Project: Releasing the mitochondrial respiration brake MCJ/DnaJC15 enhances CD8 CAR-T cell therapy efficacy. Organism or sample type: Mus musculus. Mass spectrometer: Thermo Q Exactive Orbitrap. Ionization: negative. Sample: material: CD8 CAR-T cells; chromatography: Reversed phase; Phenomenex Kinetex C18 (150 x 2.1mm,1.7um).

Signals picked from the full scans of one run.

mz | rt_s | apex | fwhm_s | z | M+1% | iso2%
195.976 | 38 | 2.1e5 | 3 | - | - | -
193.979 | 38 | 1.6e5 | 3 | - | - | -
89.970 | 38 | 1.1e5 | 3 | - | - | -
565.048 | 38 | 1.1e5 | 3 | - | - | -
695.333 | 38 | 9.3e4 | 2 | - | - | -
840.004 | 38 | 7.8e4 | 2 | - | - | -
500.322 | 38 | 5.4e4 | 1 | - | - | -
496.993 | 38 | 5.1e4 | 2 | - | - | -
197.808 | 38 | 3.7e5 | 4 | - | - | -
140.976 | 38 | 2.9e5 | 2 | - | - | -
87.973 | 38 | 1.7e5 | 3 | - | - | -
197.973 | 38 | 1.3e5 | 3 | - | - | -
785.003 | 38 | 6.8e4 | 2 | - | - | -
873.342 | 38 | 6.1e4 | 2 | - | - | -
328.484 | 38 | 5.9e4 | 2 | - | - | -
836.676 | 38 | 5.8e4 | 2 | - | - | -
695.998 | 38 | 5.2e4 | 3 | - | - | -
174.956 | 38 | 4.8e5 | 1 | - | - | -
239.017 | 38 | 3.6e5 | 2 | - | - | -
72.943 | 38 | 2.2e5 | 3 | - | - | -
308.099 | 38 | 1.9e5 | 4 | 1 | 18 | -
195.051 | 38 | 1.7e5 | 4 | - | - | -
550.646 | 38 | 9.9e4 | 1 | - | - | -
625.186 | 38 | 9.0e4 | 1 | - | - | -
301.983 | 38 | 8.6e4 | 2 | - | - | -
330.481 | 38 | 7.8e4 | 2 | - | - | -
125.946 | 38 | 6.8e4 | 3 | - | - | -
253.086 | 38 | 6.8e4 | 4 | - | - | -
248.979 | 38 | 6.7e4 | 2 | - | - | -
356.983 | 38 | 5.6e4 | 3 | - | - | -
256.767 | 38 | 5.4e4 | 2 | - | - | -
159.905 | 38 | 5.4e5 | 1 | - | - | -
135.030 | 38 | 4.7e5 | 2 | - | - | -
195.811 | 38 | 4.2e5 | 2 | - | - | -
199.805 | 38 | 3.1e5 | 2 | - | - | -
169.831 | 38 | 2.6e5 | 5 | - | - | -
133.014 | 38 | 2.5e5 | 4 | - | - | -
191.020 | 38 | 2.3e5 | 3 | - | - | -
341.999 | 38 | 1.9e5 | 1 | - | - | -
170.829 | 38 | 1.6e5 | 5 | - | - | -
161.842 | 38 | 1.5e5 | 2 | - | - | -
310.022 | 38 | 1.5e5 | 1 | - | - | -
159.845 | 38 | 1.4e5 | 1 | - | - | -
140.918 | 38 | 1.3e5 | 2 | - | - | -
198.954 | 38 | 1.1e5 | 4 | - | - | -
150.861 | 38 | 9.8e4 | 1 | - | - | -
201.802 | 38 | 8.5e4 | 1 | - | - | -
236.930 | 38 | 8.3e4 | 1 | - | - | -
214.049 | 38 | 8.0e4 | 1 | - | - | -
170.832 | 38 | 7.2e4 | 5 | - | - | -
551.645 | 38 | 6.3e4 | 1 | - | - | -
130.015 | 38 | 4.9e4 | 1 | - | - | -
184.927 | 39 | 6.3e5 | 1 | - | - | -
262.784 | 39 | 5.5e5 | 1 | - | - | -
204.825 | 39 | 4.7e5 | 1 | - | - | -
80.917 | 39 | 4.5e5 | 11 | - | - | -
154.899 | 39 | 4.1e5 | 1 | - | - | -
202.828 | 39 | 3.9e5 | 1 | - | - | -
204.004 | 39 | 3.7e5 | 1 | - | - | -
78.919 | 39 | 3.7e5 | 23 | - | - | -
72.993 | 39 | 3.7e5 | 3 | - | - | -
209.949 | 39 | 3.5e5 | 1 | - | - | -
188.972 | 39 | 3.1e5 | 2 | - | - | -
194.906 | 39 | 2.8e5 | 1 | - | - | -
206.822 | 39 | 2.8e5 | 1 | - | - | -
276.055 | 39 | 2.6e5 | 1 | - | - | -
156.896 | 39 | 2.4e5 | 1 | - | - | -
200.965 | 39 | 2.3e5 | 1 | - | - | -
154.947 | 39 | 2.3e5 | 1 | - | - | -
220.940 | 39 | 2.3e5 | 1 | - | - | -
82.972 | 39 | 1.6e5 | 4 | - | - | -
138.921 | 39 | 1.5e5 | 2 | - | - | -
148.950 | 39 | 1.3e5 | 2 | - | - | -
110.970 | 39 | 1.3e5 | 1 | - | - | -
189.861 | 39 | 1.2e5 | 1 | - | - | -
127.051 | 39 | 1.1e5 | 1 | - | - | -
158.847 | 39 | 1.1e5 | 1 | - | - | -
121.030 | 39 | 1.0e5 | 5 | - | - | -
377.086 | 39 | 7.8e4 | 1 | - | - | -
130.957 | 39 | 4.6e5 | 1 | - | - | -
257.819 | 39 | 4.5e5 | 1 | - | - | -
255.822 | 39 | 4.2e5 | 1 | - | - | -
332.016 | 39 | 4.0e5 | 1 | - | - | -
80.975 | 39 | 3.7e5 | 2 | - | - | -
158.979 | 39 | 3.2e5 | 2 | - | - | -
121.944 | 39 | 3.1e5 | 1 | - | - | -
146.966 | 39 | 3.0e5 | 1 | - | - | -
260.979 | 39 | 2.6e5 | 1 | - | - | -
146.947 | 39 | 2.3e5 | 1 | - | - | -
172.994 | 39 | 2.0e5 | 2 | - | - | -
183.963 | 39 | 1.9e5 | 1 | - | - | -
259.816 | 39 | 1.1e5 | 1 | - | - | -
355.006 | 39 | 5.9e5 | 1 | - | - | -
203.020 | 39 | 4.9e5 | 2 | - | - | -
468.926 | 39 | 4.1e5 | 1 | - | - | -
472.922 | 39 | 3.4e5 | 3 | - | - | -
530.880 | 39 | 3.2e5 | 2 | - | - | -
586.841 | 39 | 2.8e5 | 2 | - | - | -
217.048 | 39 | 2.5e5 | 2 | - | - | -
414.961 | 39 | 2.2e5 | 1 | - | - | -
205.018 | 39 | 1.8e5 | 1 | - | - | -
342.045 | 39 | 1.6e5 | 1 | - | - | -
608.739 | 40 | 6.1e5 | 1 | - | - | -
302.874 | 40 | 5.2e5 | 1 | - | - | -
370.862 | 40 | 4.9e5 | 1 | - | - | -
358.843 | 40 | 4.7e5 | 1 | - | - | -
496.807 | 40 | 4.6e5 | 1 | - | - | -
416.802 | 40 | 4.5e5 | 1 | - | - | -
436.852 | 40 | 4.4e5 | 2 | - | - | -
232.897 | 40 | 3.9e5 | 1 | - | - | -
334.791 | 40 | 3.6e5 | 1 | - | - | -
542.749 | 40 | 3.4e5 | 1 | - | - | -
610.735 | 40 | 3.4e5 | 1 | - | - | -
222.868 | 40 | 3.3e5 | 1 | - | - | -
428.820 | 40 | 3.1e5 | 1 | - | - | -
118.970 | 40 | 2.9e5 | 3 | - | - | -
360.833 | 40 | 2.8e5 | 1 | - | - | -
242.052 | 40 | 2.6e5 | 1 | - | - | -
588.839 | 40 | 2.3e5 | 1 | - | - | -
478.955 | 40 | 2.3e5 | 1 | - | - | -
498.805 | 40 | 2.1e5 | 1 | - | - | -
242.943 | 40 | 1.8e5 | 1 | - | - | -
574.824 | 40 | 6.1e5 | 2 | - | - | -
504.839 | 40 | 5.9e5 | 2 | - | - | -
213.049 | 40 | 5.6e5 | 2 | - | - | -
618.767 | 40 | 5.3e5 | 1 | - | - | -
300.884 | 40 | 5.2e5 | 2 | - | - | -
368.864 | 40 | 5.0e5 | 1 | - | - | -
548.782 | 40 | 4.9e5 | 1 | - | - | -
564.795 | 40 | 4.9e5 | 1 | - | - | -
438.849 | 40 | 4.7e5 | 2 | - | - | -
420.996 | 40 | 4.7e5 | 1 | - | - | -
616.770 | 40 | 4.6e5 | 1 | - | - | -
632.782 | 40 | 4.2e5 | 1 | - | - | -
488.984 | 40 | 4.1e5 | 2 | - | - | -
365.034 | 40 | 3.8e5 | 2 | - | - | -
606.741 | 40 | 3.4e5 | 1 | - | - | -
698.774 | 40 | 3.3e5 | 1 | - | - | -
700.770 | 40 | 3.3e5 | 1 | - | - | -
426.831 | 40 | 3.3e5 | 2 | - | - | -
242.918 | 40 | 3.3e5 | 2 | - | - | -
630.786 | 40 | 3.2e5 | 1 | - | - | -
484.790 | 40 | 3.1e5 | 1 | - | - | -
244.916 | 40 | 2.9e5 | 1 | - | - | -
191.995 | 40 | 2.6e5 | 2 | - | - | -
368.872 | 40 | 2.6e5 | 2 | - | - | -
131.035 | 40 | 2.3e5 | 2 | - | - | -
149.046 | 40 | 2.0e5 | 2 | - | - | -
722.818 | 40 | 2.0e5 | 2 | - | - | -
656.827 | 40 | 1.6e5 | 1 | - | - | -
85.029 | 40 | 1.4e5 | 1 | - | - | -
702.763 | 40 | 1.4e5 | 1 | - | - | -
114.020 | 40 | 1.0e5 | 6 | - | - | -
572.826 | 40 | 5.7e5 | 2 | - | - | -
172.941 | 40 | 5.3e5 | 3 | - | - | -
140.986 | 40 | 5.2e5 | 3 | - | - | -
556.971 | 40 | 3.4e5 | 1 | - | - | -
696.783 | 40 | 3.2e5 | 2 | - | - | -
284.086 | 40 | 2.8e5 | 2 | - | - | -
490.980 | 40 | 2.7e5 | 1 | - | - | -
422.993 | 40 | 2.7e5 | 2 | - | - | -
558.968 | 40 | 2.7e5 | 1 | - | - | -
694.786 | 40 | 2.6e5 | 2 | - | - | -
184.960 | 40 | 2.4e5 | 3 | - | - | -
494.819 | 40 | 2.3e5 | 1 | - | - | -
460.896 | 40 | 2.3e5 | 2 | - | - | -
800.835 | 40 | 2.0e5 | 2 | - | - | -
574.785 | 40 | 1.9e5 | 2 | - | - | -
497.172 | 40 | 1.9e5 | 1 | - | - | -
562.806 | 40 | 1.8e5 | 2 | - | - | -
156.028 | 40 | 1.5e5 | 2 | - | - | -
314.861 | 40 | 1.0e5 | 2 | - | - | -
640.814 | 40 | 5.6e5 | 2 | - | - | -
254.944 | 40 | 5.3e5 | 3 | - | - | -
523.057 | 40 | 5.1e5 | 2 | - | - | -
319.095 | 40 | 5.0e5 | 2 | - | - | -
720.827 | 40 | 4.7e5 | 2 | - | - | -
710.799 | 40 | 4.3e5 | 2 | - | - | -
528.883 | 40 | 4.2e5 | 2 | - | - | -
433.022 | 40 | 4.1e5 | 2 | - | - | -
334.951 | 40 | 3.9e5 | 2 | - | - | -
596.871 | 40 | 3.9e5 | 2 | - | - | -
708.802 | 40 | 3.5e5 | 2 | - | - | -
624.959 | 40 | 3.4e5 | 2 | - | - | -
501.009 | 40 | 3.4e5 | 2 | - | - | -
786.818 | 40 | 3.4e5 | 2 | - | - | -
598.830 | 40 | 3.2e5 | 2 | - | - | -
664.859 | 40 | 3.1e5 | 2 | - | - | -
530.842 | 40 | 3.0e5 | 2 | - | - | -
666.856 | 40 | 2.9e5 | 2 | - | - | -
732.847 | 40 | 2.7e5 | 2 | - | - | -
518.824 | 40 | 2.6e5 | 2 | - | - | -
380.852 | 40 | 2.5e5 | 2 | - | - | -
568.997 | 40 | 2.4e5 | 1 | - | - | -
581.016 | 40 | 2.3e5 | 2 | - | - | -
776.789 | 40 | 2.2e5 | 1 | - | - | -
778.786 | 40 | 2.2e5 | 1 | - | - | -
546.942 | 40 | 1.6e5 | 1 | - | - | -
764.770 | 40 | 1.6e5 | 1 | - | - | -
281.037 | 40 | 1.4e5 | 2 | - | - | -
